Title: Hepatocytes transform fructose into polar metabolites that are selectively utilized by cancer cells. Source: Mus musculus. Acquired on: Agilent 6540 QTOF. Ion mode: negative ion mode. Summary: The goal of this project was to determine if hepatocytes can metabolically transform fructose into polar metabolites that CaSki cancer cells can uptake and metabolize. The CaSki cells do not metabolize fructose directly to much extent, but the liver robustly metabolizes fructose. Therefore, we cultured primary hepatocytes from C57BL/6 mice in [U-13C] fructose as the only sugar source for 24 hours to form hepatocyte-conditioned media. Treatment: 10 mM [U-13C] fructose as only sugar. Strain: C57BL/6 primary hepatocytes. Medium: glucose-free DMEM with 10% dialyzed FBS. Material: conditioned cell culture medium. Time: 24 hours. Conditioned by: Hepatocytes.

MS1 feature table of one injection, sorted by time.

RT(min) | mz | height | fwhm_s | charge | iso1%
10.01 | 180.843 | 6.5e2 | 25 | - | -
10.03 | 175.090 | 2.1e3 | 6 | - | -
10.03 | 349.188 | 1.8e3 | 7 | - | -
10.03 | 208.032 | 1.5e3 | 19 | - | -
10.03 | 129.020 | 7.3e2 | 6 | - | -
10.03 | 272.069 | 6.3e2 | 7 | - | -
10.04 | 131.085 | 1.7e3 | 9 | - | -
10.04 | 117.955 | 6.2e2 | 39 | - | -
10.04 | 683.283 | 6.1e2 | 11 | - | -
10.06 | 338.976 | 8.8e2 | 5 | - | -
10.06 | 372.905 | 7.2e2 | 25 | - | -
10.08 | 280.988 | 1.2e3 | 20 | - | -
10.08 | 190.017 | 6.1e2 | 7 | - | -
10.09 | 318.983 | 1.0e3 | 23 | 1 | 33
10.09 | 107.935 | 7.1e2 | 20 | - | -
10.09 | 118.995 | 6.2e2 | 6 | - | -
10.11 | 350.921 | 1.5e3 | 11 | - | -
10.13 | 226.999 | 2.0e3 | 13 | - | -
10.13 | 176.963 | 6.9e2 | 13 | - | -
10.14 | 104.036 | 1.5e3 | 13 | - | -
10.16 | 60.995 | 1.3e3 | 15 | - | -
10.16 | 372.910 | 7.6e2 | 7 | - | -
10.16 | 95.061 | 7.3e2 | 19 | - | -
10.16 | 340.994 | 5.7e2 | 7 | - | -
10.18 | 288.978 | 1.7e3 | 8 | - | -
10.18 | 57.035 | 1.0e3 | 13 | - | -
10.18 | 158.994 | 8.9e2 | 14 | - | -
10.18 | 372.974 | 5.7e2 | 7 | - | -
10.21 | 338.910 | 8.8e2 | 33 | - | -
10.21 | 128.038 | 8.3e2 | 19 | - | -
10.21 | 294.184 | 7.0e2 | 19 | - | -
10.21 | 422.978 | 6.6e2 | 9 | - | -
10.23 | 436.965 | 1.3e3 | 10 | - | -
10.23 | 120.014 | 1.0e3 | 10 | - | -
10.23 | 634.919 | 7.0e2 | 9 | - | -
10.23 | 214.833 | 5.9e2 | 8 | - | -
10.23 | 129.018 | 5.8e2 | 7 | - | -
10.24 | 414.983 | 1.9e3 | 12 | - | -
10.24 | 461.907 | 6.5e2 | 10 | - | -
10.26 | 161.047 | 1.2e3 | 20 | - | -
10.28 | 261.002 | 1.2e3 | 9 | - | -
10.29 | 320.999 | 7.7e2 | 6 | - | -
10.29 | 235.958 | 7.2e2 | 5 | - | -
10.29 | 130.995 | 6.7e2 | 14 | - | -
10.31 | 280.992 | 1.2e3 | 13 | - | -
10.31 | 111.008 | 1.0e3 | 9 | - | -
10.31 | 160.028 | 8.6e2 | 21 | - | -
10.33 | 230.995 | 2.0e3 | 26 | - | -
10.33 | 481.111 | 1.9e3 | 8 | 1 | 29
10.33 | 189.041 | 1.2e3 | 9 | - | -
10.33 | 60.997 | 1.1e3 | 20 | - | -
10.33 | 161.010 | 9.7e2 | 12 | - | -
10.33 | 128.035 | 7.7e2 | 7 | - | -
10.33 | 257.940 | 6.8e2 | 16 | - | -
10.34 | 203.056 | 9.2e2 | 18 | - | -
10.34 | 198.995 | 7.7e2 | 7 | - | -
10.36 | 78.961 | 1.4e3 | 12 | - | -
10.36 | 193.035 | 1.1e3 | 26 | - | -
10.36 | 98.969 | 9.0e2 | 16 | - | -
10.36 | 470.880 | 7.3e2 | 10 | - | -
10.36 | 488.966 | 7.3e2 | 11 | - | -
10.36 | 294.921 | 6.5e2 | 6 | - | -
10.38 | 314.896 | 9.6e2 | 15 | - | -
10.38 | 210.983 | 9.5e2 | 8 | - | -
10.38 | 180.998 | 8.3e2 | 24 | - | -
10.38 | 130.998 | 7.8e2 | 11 | - | -
10.38 | 158.008 | 6.9e2 | 18 | - | -
10.39 | 204.055 | 1.3e3 | 10 | - | -
10.39 | 158.991 | 1.3e3 | 31 | - | -
10.39 | 140.985 | 1.2e3 | 28 | - | -
10.39 | 191.136 | 9.4e2 | 5 | - | -
10.39 | 314.902 | 8.5e2 | 12 | - | -
10.39 | 105.968 | 7.7e2 | 10 | - | -
10.41 | 170.993 | 1.3e3 | 16 | - | -
10.41 | 372.976 | 8.3e2 | 22 | - | -
10.41 | 312.907 | 7.2e2 | 13 | - | -
10.43 | 182.996 | 1.3e3 | 20 | - | -
10.43 | 149.015 | 1.1e3 | 20 | - | -
10.43 | 236.935 | 9.3e2 | 14 | - | -
10.43 | 494.975 | 8.6e2 | 57 | - | -
10.43 | 470.888 | 7.1e2 | 15 | - | -
10.44 | 177.039 | 1.5e3 | 13 | - | -
10.44 | 866.366 | 8.0e2 | 10 | 2 | 94
10.44 | 494.979 | 7.0e2 | 24 | - | -
10.46 | 328.909 | 1.8e3 | 134 | - | -
10.46 | 234.927 | 1.8e3 | 6 | - | -
10.46 | 185.082 | 6.5e2 | 8 | - | -
10.46 | 345.980 | 6.0e2 | 5 | - | -
10.48 | 488.971 | 8.3e2 | 7 | - | -
10.48 | 338.904 | 8.0e2 | 10 | - | -
10.48 | 257.944 | 6.2e2 | 12 | - | -
10.48 | 426.848 | 5.9e2 | 14 | - | -
10.48 | 168.992 | 5.7e2 | 9 | - | -
10.49 | 330.911 | 1.5e3 | 38 | - | -
10.49 | 158.953 | 8.7e2 | 12 | - | -
10.49 | 194.872 | 6.6e2 | 10 | - | -
10.51 | 438.968 | 1.2e3 | 9 | - | -
10.51 | 256.938 | 8.1e2 | 15 | - | -
10.51 | 390.988 | 6.3e2 | 23 | - | -
10.51 | 214.835 | 6.2e2 | 28 | - | -
